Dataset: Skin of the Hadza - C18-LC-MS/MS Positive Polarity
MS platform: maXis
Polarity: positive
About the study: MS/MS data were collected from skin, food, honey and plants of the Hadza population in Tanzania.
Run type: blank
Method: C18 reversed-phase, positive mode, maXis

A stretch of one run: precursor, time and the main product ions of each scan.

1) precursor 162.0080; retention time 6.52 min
162.008	38
147.936	4
143.994	100
135.939	4
108.921	4
84.958	40

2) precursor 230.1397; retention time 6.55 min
230.143	100
219.998	30
217.234	3
199.104	8
172.098	25
149.072	22
130.094	40
126.073	27
101.071	15

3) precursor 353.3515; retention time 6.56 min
353.353	100
348.330	24
337.221	27
336.390	21
332.346	25
332.309	34
331.344	20
331.303	47
331.217	29
331.192	22
326.850	23
320.259	18
319.288	23
314.130	23
313.297	22
291.941	27
279.089	21
216.982	19
216.918	21
182.928	18
167.041	20
162.139	18
156.150	18
139.149	25
139.114	20
117.073	26
99.058	24
97.101	28

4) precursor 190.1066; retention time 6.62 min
190.109	100
185.971	19
172.966	30
171.102	36
171.030	36
167.974	31
150.069	32
147.955	45
130.089	30
119.052	42
87.045	34

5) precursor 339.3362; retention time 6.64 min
339.336	100
337.254	28
331.209	18
324.224	22
323.226	16
320.269	20
317.096	14
307.219	30
301.147	19
292.910	14
285.260	27
280.925	18
279.940	13
279.893	2
275.008	2
257.107	20
255.239	22
239.241	23
227.200	10
221.906	17
221.137	8
195.206	17
143.124	14
135.001	8
126.963	17
121.089	23

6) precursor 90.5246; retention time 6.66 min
90.523	10
88.023	36
79.193	50
79.017	100

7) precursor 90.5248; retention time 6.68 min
88.021	100
83.233	18
79.014	66

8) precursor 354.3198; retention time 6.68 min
354.317	100
338.302	69
332.314	58
331.299	65
321.276	55
313.678	52
312.197	62
311.811	52
309.298	66
296.285	57
282.279	57
268.164	60
267.029	75
266.298	64
241.070	79
224.079	48
189.074	74
182.151	48
172.014	58
154.060	55
147.085	73
139.149	82
139.039	55
129.102	68
117.077	86
113.076	48
111.062	82
97.101	77

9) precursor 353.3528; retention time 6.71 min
353.353	100
351.335	16
351.300	17
332.955	17
331.300	24
331.194	13
323.325	12
313.293	15
309.925	12
294.194	18
277.271	24
259.176	16
252.941	13
244.000	14
241.225	20
240.084	17
239.112	16
224.261	23
154.104	14
149.105	17
131.088	21
129.102	16
129.075	12
125.135	24
113.072	16
112.079	14
107.964	23
77.007	24

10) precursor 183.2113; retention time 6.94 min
181.120	59
179.988	58
170.090	32
169.080	49
162.008	55
161.969	100
156.138	30
143.956	41
141.983	39
127.973	40
125.064	40
100.110	38
92.047	60
85.104	51
84.956	17

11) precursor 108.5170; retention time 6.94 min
99.516	62
98.013	100
86.739	14
86.517	36
86.358	32
77.866	56

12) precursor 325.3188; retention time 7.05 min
325.321	100
323.318	19
323.286	25
322.897	18
308.258	24
308.213	23
308.132	27
296.874	10
291.198	20
290.255	28
283.952	36
267.260	19
267.182	24
266.165	27
216.084	43
210.223	31
203.127	22
193.247	30
190.773	3
187.095	21
183.156	29
99.064	28
98.065	20
97.097	22
95.083	23

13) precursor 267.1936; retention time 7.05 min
267.196	100
257.084	24
251.120	23
250.113	35
249.915	26
249.189	24
245.107	32
243.997	21
207.041	21
204.134	18
203.152	37
196.096	25
194.127	27
193.137	34
185.130	39
172.104	53
141.180	38
138.026	36
101.059	4
85.095	29

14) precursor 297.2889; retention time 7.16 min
297.289	100
267.107	48
257.253	38
256.963	42
254.274	31
239.241	45
220.092	4
215.920	23
215.176	36
209.081	30
197.997	4
194.199	36
192.102	39
185.112	35
181.157	23
143.124	23
135.841	4
130.085	54
123.121	30
112.119	36
97.103	31

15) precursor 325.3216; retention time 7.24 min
325.320	100
323.309	62
308.304	44
301.075	42
294.867	32
288.162	27
283.269	70
282.320	42
268.161	54
267.198	46
265.031	28
254.116	34
239.124	32
236.133	44
235.132	36
221.223	31
213.194	28
213.072	49
211.092	42
198.069	37
190.181	10
179.105	40
177.115	31
155.118	44
141.100	30
140.044	40
97.061	53

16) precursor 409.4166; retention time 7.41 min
409.413	73
407.334	47
407.008	43
393.354	86
391.318	42
388.257	45
377.317	100
376.314	99
373.206	43
365.347	43
363.321	39
339.350	39
333.338	46
327.361	55
318.235	56
299.157	38
268.022	49
230.129	58
220.001	45
213.221	65
195.126	43
185.053	45
182.149	40
178.173	44
177.108	55
153.006	50
103.126	38
103.084	69

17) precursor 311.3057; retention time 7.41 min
311.309	100
293.268	29
286.145	29
276.148	37
275.151	4
271.018	6
270.894	14
255.160	25
251.086	31
250.214	4
249.090	42
239.153	24
238.781	4
227.216	38
167.055	37
161.139	42
120.987	4
101.071	18
80.943	32

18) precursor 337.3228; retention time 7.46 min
337.325	100
308.343	5
307.279	29
303.308	38
298.319	66
296.330	45
295.041	43
294.319	55
292.768	5
292.265	28
277.017	40
230.144	60
224.202	55
212.209	29
211.225	53
190.110	56
183.151	46
169.137	22
168.172	33
167.052	57
165.176	49
155.121	38
142.965	36
135.004	44
134.960	5
112.108	7
93.069	44
82.985	62

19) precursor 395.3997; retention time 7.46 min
395.405	100
393.394	63
393.315	29
380.306	48
378.377	10
378.327	33
370.254	26
353.274	54
350.351	50
349.318	35
325.888	51
324.260	30
247.104	27
242.844	44
238.151	59
216.924	33
200.123	42
165.117	26
135.006	69
100.120	52

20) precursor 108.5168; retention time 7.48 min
105.012	100

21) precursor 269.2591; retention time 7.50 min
266.189	55
258.071	83
254.141	88
230.096	69
229.861	66
227.867	50
203.155	17
197.175	100
197.103	62
196.172	64
194.075	85
186.115	74
175.097	79
170.199	9
158.086	74
139.107	91
125.097	100
123.080	81
87.112	9
83.084	79

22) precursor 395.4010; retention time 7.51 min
395.397	100
393.386	12
393.101	15
392.940	13
392.904	24
378.752	22
377.318	43
362.301	33
353.284	53
350.340	43
341.224	41
337.320	41
326.099	50
301.890	35
298.157	35
291.056	29
279.245	30
268.865	39
267.124	51
253.220	51
219.965	62
198.232	25
179.175	32
164.918	39
160.989	53
158.076	42
155.170	35
132.988	63

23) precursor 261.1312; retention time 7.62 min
261.132	100
237.966	12
235.141	12
229.978	10
204.060	7
193.142	17
168.073	4

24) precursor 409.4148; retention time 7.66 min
409.417	100
407.363	32
407.319	18
407.255	21
381.209	18
376.317	47
374.300	22
371.175	30
367.435	23
363.309	19
351.336	17
350.330	47
348.356	33
348.330	30
341.212	18
331.300	24
316.261	25
309.191	25
300.785	18
250.175	23
224.074	30
221.175	23
168.133	22
139.154	33
109.099	26
108.045	23
105.071	35
80.947	23

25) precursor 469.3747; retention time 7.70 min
469.374	100
467.372	58
467.338	35
467.175	31
449.322	35
443.232	38
435.530	5
421.368	36
408.408	25
379.359	32
370.027	5
369.171	30
362.395	52
324.231	12
319.288	60
295.201	58
287.181	31
285.140	16
284.147	31
251.035	35
224.074	40
221.954	5
219.175	44
141.162	31
104.975	67

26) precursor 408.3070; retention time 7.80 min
406.324	63
406.293	27
406.172	18
376.319	37
362.303	20
358.322	17
350.381	21
318.319	19
295.201	25
294.174	17
267.175	16
266.175	47
251.188	19
250.178	100
249.206	17
248.158	16
222.177	24
221.174	50
220.803	17
220.167	32
191.083	16
181.947	18
163.145	17
151.093	16
150.087	26
109.052	19
93.949	16
81.019	31

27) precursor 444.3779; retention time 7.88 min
442.321	49
441.121	35
405.301	7
401.344	65
399.227	73
388.115	33
386.793	37
385.289	69
382.309	52
341.136	13
332.877	67
331.210	57
324.812	56
314.698	7
313.176	56
307.192	56
306.109	44
301.148	81
294.229	88
234.143	52
226.952	52
224.074	100
215.144	75
211.168	61
203.124	67
154.053	47
109.104	72

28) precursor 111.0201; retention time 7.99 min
109.048	38
109.018	89
106.011	51
100.909	36
100.013	100
97.058	7
97.009	85
86.995	21
85.928	57
85.897	39

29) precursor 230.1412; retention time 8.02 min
230.142	100
212.162	20
207.970	19
191.095	21
189.110	17
188.144	19
184.893	11
172.095	13
167.090	2
159.135	21
81.883	2

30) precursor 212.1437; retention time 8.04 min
212.141	100
210.186	11
196.143	15
195.128	12
194.948	21
173.103	19
170.092	10
169.106	9
169.088	21
153.102	11
148.085	6
139.109	11
130.087	10
113.943	2
104.871	5
101.075	15

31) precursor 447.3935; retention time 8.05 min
445.453	42
406.277	68
405.352	31
404.380	32
390.342	41
381.318	59
377.333	51
361.967	56
350.351	59
339.393	72
333.094	52
332.822	55
332.267	65
327.187	51
322.818	43
263.141	37
239.980	65
237.964	63
235.150	38
224.080	52
221.128	54
220.030	100
212.084	69
184.080	47
113.132	72
90.976	65
82.986	86
80.952	47

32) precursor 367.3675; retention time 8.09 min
367.368	100
365.354	18
352.816	21
351.309	17
350.352	16
350.311	14
323.355	28
322.301	15
311.135	14
311.110	17
294.267	19
287.064	20
280.147	18
278.280	13
267.247	18
237.229	16
231.174	13
193.192	21
192.188	19
158.126	18
155.131	21
143.115	17
135.075	19
124.088	13
109.104	17
101.081	19
99.112	15
97.105	29

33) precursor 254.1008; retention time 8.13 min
254.102	92
239.148	60
223.126	39
211.092	15
210.218	40
194.078	57
192.116	31
184.886	24
179.138	29
172.095	100
152.932	36
151.177	9
138.089	71
87.042	41

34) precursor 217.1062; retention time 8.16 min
217.104	100
210.097	25
199.059	20
198.103	13
169.950	19
158.960	11
146.089	12
140.992	23
127.140	21
124.079	31
82.943	22

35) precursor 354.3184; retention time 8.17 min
354.315	38
352.339	19
352.152	20
349.344	22
349.313	44
332.372	21
332.301	46
331.303	100
320.258	17
313.286	30
311.170	23
287.101	17
285.267	25
265.255	19
250.258	21
229.093	18
226.949	18
206.162	19
157.138	30
150.923	18
131.091	41
124.085	19
117.073	24
113.077	18
111.119	18
111.058	18
101.073	21
99.060	21

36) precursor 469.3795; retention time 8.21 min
469.379	100
467.498	21
467.425	16
467.395	21
467.287	23
467.231	18
467.175	20
451.440	18
445.865	18
427.313	20
426.134	32
423.205	19
407.123	24
394.376	30
372.249	15
368.133	19
335.118	31
310.209	19
288.176	15
287.174	24
275.200	23
268.849	16
254.306	18
195.098	19
189.034	24
136.068	25
133.091	33
104.969	18

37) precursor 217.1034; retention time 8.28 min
217.104	100
201.117	31
177.084	20
174.059	8
170.095	3
169.989	14
156.926	17
143.891	2
133.931	13
102.087	2
90.976	19

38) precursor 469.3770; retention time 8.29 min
467.429	38
467.380	100
467.308	33
460.768	38
429.337	33
429.292	30
424.199	38
411.761	33
399.338	31
386.772	44
383.277	23
349.953	32
332.931	54
321.131	43
309.114	52
308.740	26
298.974	29
287.185	50
284.821	33
268.115	33
266.098	22
261.001	34
219.175	33
218.922	41
208.087	50
199.131	29
179.180	39
132.997	39

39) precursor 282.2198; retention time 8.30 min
282.223	100
225.173	25
225.072	26
220.183	39
214.992	34
208.139	37
185.984	9
162.996	20
134.095	36
123.042	16

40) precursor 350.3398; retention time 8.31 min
350.341	100
347.870	7
331.296	8
322.321	12
321.307	9
309.338	7
308.337	9
304.257	7
302.045	7
293.254	6
289.159	10
264.841	8
261.766	9
256.059	7
252.265	8
236.931	8
224.237	6
224.208	10
222.903	6
219.175	7
210.224	9
167.999	10
126.129	6
114.064	11
112.115	7
111.115	9
93.070	10
90.059	7

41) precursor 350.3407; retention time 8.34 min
350.344	100
344.958	9
334.314	10
315.187	11
314.080	8
310.875	6
309.324	6
303.294	9
303.048	8
294.137	7
293.172	7
292.251	6
292.145	7
280.965	10
280.259	7
269.037	12
239.094	9
238.221	7
236.231	9
226.955	8
212.197	7
166.161	8
159.125	10
155.150	11
137.128	8
114.087	9
109.099	11
107.082	10

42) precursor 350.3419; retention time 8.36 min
350.343	100
347.132	10
335.275	6
334.317	6
332.227	7
321.315	16
309.100	10
303.297	6
294.287	9
281.049	9
273.021	8
253.223	6
251.101	10
243.138	7
235.242	7
233.076	10
225.203	11
219.202	7
197.170	11
179.182	6
177.163	7
169.124	10
169.003	8
143.114	9
114.090	8
109.104	8
97.099	11
95.084	7

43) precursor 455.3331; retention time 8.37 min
455.333	100
453.419	35
453.363	26
452.475	59
452.306	25
437.221	22
418.071	20
415.340	27
415.283	27
413.265	22
412.282	28
409.779	20
409.252	20
408.335	30
392.368	23
385.253	34
351.342	23
349.362	24
330.244	25
236.882	25
233.112	34
228.106	42
190.971	29
175.110	37
165.168	39
162.905	25
113.041	24
75.053	27

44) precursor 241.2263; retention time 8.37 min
212.125	11
175.147	61
158.076	93
137.065	100
129.093	11
85.097	98

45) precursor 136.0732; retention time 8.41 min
136.072	100
130.934	16
117.959	11
109.884	2
96.067	18
80.893	19

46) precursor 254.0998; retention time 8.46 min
254.102	100
242.067	21
239.149	18
237.134	15
202.997	12
197.164	19
196.105	16
194.081	19
186.897	13
186.112	12
184.893	14
182.058	16
181.083	13
175.123	12
173.095	13
172.098	37
162.061	14
161.138	14
148.136	24
144.995	12
139.988	15
139.077	12
138.028	16
115.960	15
109.093	20
87.041	29
81.036	22
77.002	19

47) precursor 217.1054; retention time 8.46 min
217.107	100
200.255	4
186.093	20
176.125	13
176.093	20
175.089	10
172.087	19
151.953	20
135.957	2
80.945	45

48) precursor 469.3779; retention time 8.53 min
469.374	100
467.490	23
467.373	28
467.339	32
467.253	24
467.184	25
462.841	21
429.391	40
427.293	23
411.835	36
403.789	23
388.390	37
386.812	32
363.327	25
361.004	27
351.127	27
337.237	34
332.144	24
298.068	24
287.171	34
276.151	24
268.823	42
242.079	28
238.160	34
232.982	30
223.149	24
158.970	26
109.100	28

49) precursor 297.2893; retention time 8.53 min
297.293	100
280.223	10
280.130	14
279.182	12
275.260	18
268.249	13
257.252	17
255.157	15
241.183	22
216.014	18
208.785	9
184.888	17
168.084	13
167.137	21
167.052	19
158.960	21
155.180	19
155.051	17
139.147	13
138.133	6
133.932	15
103.039	18
97.099	15

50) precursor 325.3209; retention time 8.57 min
325.322	100
323.315	15
323.137	10
301.870	13
298.315	12
285.277	10
284.241	10
282.314	13
282.224	9
267.267	11
264.169	10
261.903	16
258.854	11
255.243	9
242.838	11
230.887	11
230.093	9
224.080	11
220.054	9
185.072	11
182.157	12
158.975	13
151.148	10
136.073	9
129.094	13
101.071	11
85.110	17
82.986	11

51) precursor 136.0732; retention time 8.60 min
136.075	100
116.977	44
109.077	38
96.071	39
96.046	62
